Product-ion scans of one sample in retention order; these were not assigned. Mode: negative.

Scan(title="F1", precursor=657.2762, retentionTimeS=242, peakList=[(240.9937, 32), (303.2384, 112), (315.0397, 32), (439.2136, 48), (597.2888, 48), (597.3265, 32), (599.3235, 379), (600.3008, 32), (611.2882, 32), (611.3021, 32), (619.2872, 999), (620.2772, 64)])

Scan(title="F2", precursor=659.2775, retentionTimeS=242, peakList=[(241.0047, 60), (303.2237, 60), (597.3026, 120), (599.3304, 999), (600.3112, 120), (601.3169, 181), (601.3410, 181), (611.3090, 60), (619.2872, 880), (620.2842, 60), (657.2640, 120), (657.2892, 120)])

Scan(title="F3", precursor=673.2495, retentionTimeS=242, peakList=[(281.2416, 45), (315.0347, 45), (515.1913, 45), (597.2991, 134), (597.3231, 45), (599.3098, 999), (600.3008, 45), (600.3250, 45), (601.3203, 45), (619.2698, 89), (619.3082, 134), (657.3036, 45), (659.2360, 45), (659.2576, 89)])

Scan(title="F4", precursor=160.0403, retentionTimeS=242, peakList=[(116.9234, 999), (132.0403, 999)])

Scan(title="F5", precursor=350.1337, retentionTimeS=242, peakList=[(74.0257, 999), (91.0235, 500), (100.0048, 999), (123.0503, 500), (154.0599, 500), (177.0992, 500), (185.0553, 999)])

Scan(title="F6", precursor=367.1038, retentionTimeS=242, peakList=[(59.0117, 333), (71.0057, 333), (89.0250, 666), (113.0243, 666), (115.0229, 666), (157.0321, 666), (169.0310, 666), (187.0447, 999), (205.0579, 333), (207.0486, 333), (236.0654, 333), (247.0629, 333), (277.0674, 333), (277.0768, 666), (282.9266, 333), (284.9463, 333), (367.1019, 333)])

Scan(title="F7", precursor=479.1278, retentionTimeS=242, peakList=[(91.0221, 749), (187.0428, 250), (192.0590, 999), (205.0418, 250), (220.0678, 749), (236.0784, 999), (277.0768, 250), (383.1799, 250)])

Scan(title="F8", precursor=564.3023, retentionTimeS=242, peakList=[(144.0767, 76), (174.0884, 57), (192.0532, 38), (220.0678, 38), (258.1097, 57), (534.2875, 999), (535.2786, 38), (546.2936, 95), (547.2891, 38), (564.2958, 499)])

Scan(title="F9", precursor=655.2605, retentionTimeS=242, peakList=[(315.0422, 72), (534.3005, 144), (564.2958, 144), (597.3026, 999), (598.3022, 72), (617.2538, 144), (655.2554, 288)])

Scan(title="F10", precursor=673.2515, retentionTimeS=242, peakList=[(352.8979, 73), (597.2922, 788), (597.3265, 216), (599.2753, 73), (599.3235, 999), (600.3318, 73), (617.2608, 73), (673.2465, 73)])

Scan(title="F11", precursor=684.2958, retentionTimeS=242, peakList=[(283.2552, 201), (597.2819, 201), (597.3094, 602), (597.4261, 201), (599.3063, 999), (600.2733, 201), (648.3140, 201)])

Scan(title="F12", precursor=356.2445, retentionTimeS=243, peakList=[(59.0096, 500), (108.8994, 500), (128.0363, 999), (192.0455, 500), (227.1932, 500), (268.2672, 500), (284.0601, 500)])

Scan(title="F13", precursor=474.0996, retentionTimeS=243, peakList=[(185.0554, 999), (220.0597, 749)])

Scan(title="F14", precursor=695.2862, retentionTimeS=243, peakList=[(301.9236, 58), (315.0474, 58), (394.8670, 58), (597.2686, 173), (597.2892, 999), (598.2786, 58), (598.3027, 116)])

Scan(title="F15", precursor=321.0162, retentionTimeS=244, peakList=[(59.0128, 333), (61.9920, 666), (89.0025, 333), (91.0195, 999), (100.0105, 666), (115.0184, 333), (141.0201, 333), (147.0247, 333), (155.0558, 333), (157.0251, 333), (187.0333, 333), (190.0315, 333), (192.0455, 666), (217.0455, 333)])

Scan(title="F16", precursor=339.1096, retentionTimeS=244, peakList=[(59.0161, 200), (85.0066, 200), (113.0199, 200), (141.0185, 200), (159.0441, 200), (177.0582, 999), (192.0533, 200), (249.0770, 200)])

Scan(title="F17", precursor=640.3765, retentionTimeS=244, peakList=[(153.0049, 193), (269.2393, 96), (315.0599, 96), (356.1788, 96), (405.2374, 96), (566.3074, 96), (566.3441, 193), (585.3032, 999), (585.3474, 191), (640.3854, 919)])

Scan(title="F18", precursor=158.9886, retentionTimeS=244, peakList=[(59.0160, 999), (60.9948, 27), (61.0211, 80)])

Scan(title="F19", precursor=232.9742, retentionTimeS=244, peakList=[(59.0139, 999), (61.0189, 333), (61.9864, 666), (89.0210, 333), (100.0062, 333)])

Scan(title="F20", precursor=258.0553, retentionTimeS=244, peakList=[(59.0171, 666), (61.9864, 333), (74.0233, 333), (100.0400, 999), (148.0298, 333), (201.8231, 333), (203.8223, 666), (221.8369, 333)])

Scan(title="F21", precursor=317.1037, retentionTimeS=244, peakList=[(71.0140, 333), (89.0250, 666), (114.0229, 999), (115.0183, 666), (156.0318, 999), (156.0405, 333), (171.0465, 333), (186.0410, 999), (187.0370, 999), (199.0342, 333), (216.0467, 333), (217.0557, 999), (277.0580, 333)])

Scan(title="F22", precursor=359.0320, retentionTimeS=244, peakList=[(59.0106, 96), (74.0269, 192), (89.0237, 287), (99.9992, 96), (109.0372, 96), (123.0581, 192), (126.0896, 96), (143.1219, 192), (153.0639, 287), (167.0456, 96), (177.0244, 96), (183.0385, 96), (185.0572, 969), (186.0429, 96), (187.1062, 999), (197.0508, 96), (231.1431, 192)])

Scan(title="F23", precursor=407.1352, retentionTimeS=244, peakList=[(89.0224, 999), (110.8952, 999), (167.0474, 999), (186.9967, 999), (187.0428, 999), (192.0473, 999), (192.9012, 999), (236.0784, 999)])

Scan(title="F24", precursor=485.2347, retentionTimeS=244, peakList=[(89.0263, 999), (110.0313, 500), (145.0295, 500), (184.0684, 999), (194.1307, 500), (238.1165, 500), (270.1413, 999), (280.1351, 500), (287.1350, 500), (298.1411, 500), (298.1557, 999), (423.1983, 500), (455.2145, 999), (455.2325, 500)])

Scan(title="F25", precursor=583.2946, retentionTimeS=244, peakList=[(152.9944, 118), (241.0090, 236), (267.2231, 236), (315.0347, 118), (403.2284, 118), (583.2886, 999)])

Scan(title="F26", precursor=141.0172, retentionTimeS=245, peakList=[(58.8381, 28), (59.0171, 999)])

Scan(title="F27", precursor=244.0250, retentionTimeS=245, peakList=[(57.0391, 999), (59.0117, 500), (89.0250, 999), (110.0637, 999), (132.0113, 500)])

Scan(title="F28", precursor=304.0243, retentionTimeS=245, peakList=[(89.0224, 999), (147.0484, 200), (164.0679, 200)])

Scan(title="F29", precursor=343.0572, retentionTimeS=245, peakList=[(89.0237, 500), (143.1169, 999), (215.0750, 500)])

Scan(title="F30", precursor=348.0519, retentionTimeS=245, peakList=[(85.0091, 134), (89.0051, 268), (89.0224, 268), (91.0221, 999), (147.0450, 134), (164.0661, 268), (192.0512, 134), (220.0595, 134), (220.0762, 134), (247.0496, 134), (283.2599, 134)])

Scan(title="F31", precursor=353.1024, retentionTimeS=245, peakList=[(59.0139, 999), (60.0209, 27), (89.0224, 27), (132.0097, 54), (156.9863, 54)])

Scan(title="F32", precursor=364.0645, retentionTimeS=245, peakList=[(59.0128, 60), (89.0224, 120), (119.0372, 60), (122.0331, 60), (132.0113, 60), (150.0317, 60), (156.9863, 120), (162.0368, 120), (164.0733, 60), (192.0532, 999), (236.0805, 120), (255.2305, 60)])

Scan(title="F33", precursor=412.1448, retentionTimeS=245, peakList=[(59.0182, 333), (89.0250, 666), (190.0798, 999), (192.0532, 999), (216.9915, 666), (217.0081, 999), (236.0719, 333)])

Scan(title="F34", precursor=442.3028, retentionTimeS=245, peakList=[(89.0224, 999), (164.0625, 999), (164.0805, 999), (243.1844, 500), (246.0656, 500), (247.0187, 500)])

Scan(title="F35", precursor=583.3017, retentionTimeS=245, peakList=[(200.1081, 130), (403.2200, 130), (403.2482, 130), (583.3056, 999)])

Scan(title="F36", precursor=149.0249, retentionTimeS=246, peakList=[(92.0317, 999), (121.0340, 666)])

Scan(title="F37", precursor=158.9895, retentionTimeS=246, peakList=[(59.0139, 999), (60.9948, 29), (61.0189, 49)])

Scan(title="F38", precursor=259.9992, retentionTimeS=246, peakList=[(60.0166, 250), (89.0211, 749), (103.0559, 500), (132.0145, 500), (147.0451, 500), (164.0697, 999)])

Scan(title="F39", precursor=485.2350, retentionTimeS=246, peakList=[(89.0224, 42), (100.0414, 42), (101.0248, 28), (103.0531, 28), (119.0357, 153), (147.0485, 226), (164.0697, 999), (298.1461, 42), (455.2146, 42)])

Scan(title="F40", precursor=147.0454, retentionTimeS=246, peakList=[(77.0432, 999)])

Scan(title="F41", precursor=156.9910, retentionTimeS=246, peakList=[(59.0150, 999)])

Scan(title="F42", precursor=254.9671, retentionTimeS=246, peakList=[(59.0150, 999), (103.0559, 73)])

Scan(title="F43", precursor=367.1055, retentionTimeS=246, peakList=[(72.0098, 48), (103.0545, 66), (147.0451, 329), (164.0715, 999)])

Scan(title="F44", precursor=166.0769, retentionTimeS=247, peakList=[(74.0172, 999), (103.0516, 999), (105.0684, 999)])

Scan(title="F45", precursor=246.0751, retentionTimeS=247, peakList=[(59.0149, 45), (72.0086, 180), (85.0143, 135), (87.0435, 45), (91.0543, 90), (103.0531, 548), (147.0451, 999), (164.0751, 493)])

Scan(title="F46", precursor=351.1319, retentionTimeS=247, peakList=[(72.0122, 35), (103.0573, 85), (147.0468, 346), (164.0715, 999)])

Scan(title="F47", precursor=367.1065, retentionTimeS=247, peakList=[(72.0098, 47), (103.0559, 57), (147.0451, 288), (164.0715, 999)])

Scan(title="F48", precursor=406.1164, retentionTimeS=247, peakList=[(72.0110, 66), (74.0245, 25), (103.0588, 34), (116.0499, 148), (142.0699, 29), (147.0417, 293), (159.0937, 125), (164.0697, 999), (165.0791, 36), (203.0807, 879), (241.0396, 235)])

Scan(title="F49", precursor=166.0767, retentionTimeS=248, peakList=[(72.0074, 333), (103.0602, 666), (105.0655, 999), (149.0522, 666)])

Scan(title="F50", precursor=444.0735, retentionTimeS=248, peakList=[(130.0634, 41), (164.0697, 25), (203.0827, 98), (241.0374, 999), (242.0397, 35)])

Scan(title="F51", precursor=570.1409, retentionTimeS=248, peakList=[(147.0451, 34), (164.0715, 999), (241.0396, 203), (367.1100, 190)])

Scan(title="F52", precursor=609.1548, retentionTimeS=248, peakList=[(164.0715, 999), (203.0807, 165), (241.0396, 245), (367.0992, 186), (368.1068, 29), (406.1173, 342), (407.1288, 29), (444.0683, 48)])

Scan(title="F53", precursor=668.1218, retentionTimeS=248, peakList=[(147.0451, 24), (164.0733, 999), (165.0737, 32), (203.0787, 40), (241.0417, 32), (262.0527, 66), (367.1046, 740), (406.1088, 75)])

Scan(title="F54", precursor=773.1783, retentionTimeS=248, peakList=[(164.0715, 507), (367.1019, 999), (368.1122, 32)])

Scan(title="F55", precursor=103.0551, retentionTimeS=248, peakList=[(59.0160, 999)])

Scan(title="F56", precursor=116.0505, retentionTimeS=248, peakList=[(116.0484, 999)])

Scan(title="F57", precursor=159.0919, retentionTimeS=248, peakList=[(59.0139, 999), (60.9926, 21), (61.0189, 47)])

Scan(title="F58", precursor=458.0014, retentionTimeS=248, peakList=[(59.0160, 61), (147.0416, 21), (156.9915, 34), (164.0697, 999), (165.0773, 23), (241.0373, 229), (262.0503, 39)])

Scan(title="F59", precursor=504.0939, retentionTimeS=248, peakList=[(147.0467, 72), (164.0715, 999), (165.0755, 23), (203.0807, 567), (241.0395, 879), (262.0526, 45), (406.1115, 126)])

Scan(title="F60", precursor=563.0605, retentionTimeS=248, peakList=[(147.0501, 22), (164.0715, 999), (203.0807, 44), (241.0351, 57), (262.0503, 56), (367.1018, 120)])

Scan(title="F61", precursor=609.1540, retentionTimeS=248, peakList=[(147.0433, 28), (164.0697, 999), (203.0827, 244), (241.0351, 231), (262.0526, 38), (367.1072, 374), (406.1172, 304), (444.0622, 28), (444.0829, 28)])

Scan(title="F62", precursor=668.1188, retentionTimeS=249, peakList=[(147.0433, 23), (164.0697, 999), (203.0827, 29), (262.0481, 62), (367.0992, 464), (368.1040, 29), (406.1172, 58)])

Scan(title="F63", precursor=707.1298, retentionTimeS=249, peakList=[(147.0450, 31), (164.0697, 999), (203.0807, 122), (241.0373, 337), (262.0458, 139), (301.0670, 47), (339.0231, 31), (367.1018, 947), (368.1094, 31), (368.1256, 31), (406.1200, 637), (407.1089, 47), (444.0711, 613), (445.0784, 31), (647.0944, 31)])

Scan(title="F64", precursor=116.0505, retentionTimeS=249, peakList=[(116.0559, 999)])

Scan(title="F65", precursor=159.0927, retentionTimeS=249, peakList=[(59.0139, 999), (60.9970, 23), (61.0189, 59)])

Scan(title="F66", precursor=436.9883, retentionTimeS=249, peakList=[(59.0128, 37), (103.0573, 37), (141.0150, 37), (147.0467, 210), (156.9933, 56), (164.0697, 881), (241.0351, 999), (242.0419, 37)])

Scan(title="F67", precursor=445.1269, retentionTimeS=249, peakList=[(74.0245, 29), (116.0499, 70), (130.0666, 36), (142.0648, 22), (159.0883, 57), (164.0715, 29), (203.0807, 999), (204.0871, 64), (241.0373, 733), (242.0397, 365), (243.0397, 75)])

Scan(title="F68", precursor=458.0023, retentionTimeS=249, peakList=[(59.0128, 37), (147.0467, 51), (156.9898, 46), (164.0732, 999), (203.0887, 54), (241.0373, 50), (262.0412, 35)])

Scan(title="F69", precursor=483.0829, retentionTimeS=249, peakList=[(89.0263, 25), (130.0682, 31), (147.0467, 49), (164.0697, 457), (241.0373, 999), (262.0481, 31)])

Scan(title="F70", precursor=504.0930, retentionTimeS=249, peakList=[(147.0450, 49), (159.0954, 26), (164.0715, 965), (203.0807, 734), (204.0851, 33), (241.0373, 999), (242.0353, 26), (262.0435, 26), (406.1115, 74)])

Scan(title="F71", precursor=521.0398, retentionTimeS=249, peakList=[(147.0467, 53), (164.0715, 386), (203.0887, 296), (241.0395, 999), (242.0375, 35), (279.0097, 35), (406.1115, 88), (521.0378, 302)])

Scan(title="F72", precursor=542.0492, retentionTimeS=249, peakList=[(130.0682, 29), (164.0697, 48), (203.0787, 29), (241.0373, 999), (444.0770, 38)])

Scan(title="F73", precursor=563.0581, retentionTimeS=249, peakList=[(164.0715, 999), (241.0351, 80), (262.0481, 114), (367.1018, 179)])

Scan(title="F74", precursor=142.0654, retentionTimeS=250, peakList=[(41.0041, 500), (41.9989, 999), (58.0293, 500), (59.0128, 999), (70.0229, 500), (72.0325, 500), (116.0515, 999), (142.0633, 500)])

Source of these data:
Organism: Homo sapiens
Mass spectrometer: ABI Sciex 6600 TripleTOF
Preparation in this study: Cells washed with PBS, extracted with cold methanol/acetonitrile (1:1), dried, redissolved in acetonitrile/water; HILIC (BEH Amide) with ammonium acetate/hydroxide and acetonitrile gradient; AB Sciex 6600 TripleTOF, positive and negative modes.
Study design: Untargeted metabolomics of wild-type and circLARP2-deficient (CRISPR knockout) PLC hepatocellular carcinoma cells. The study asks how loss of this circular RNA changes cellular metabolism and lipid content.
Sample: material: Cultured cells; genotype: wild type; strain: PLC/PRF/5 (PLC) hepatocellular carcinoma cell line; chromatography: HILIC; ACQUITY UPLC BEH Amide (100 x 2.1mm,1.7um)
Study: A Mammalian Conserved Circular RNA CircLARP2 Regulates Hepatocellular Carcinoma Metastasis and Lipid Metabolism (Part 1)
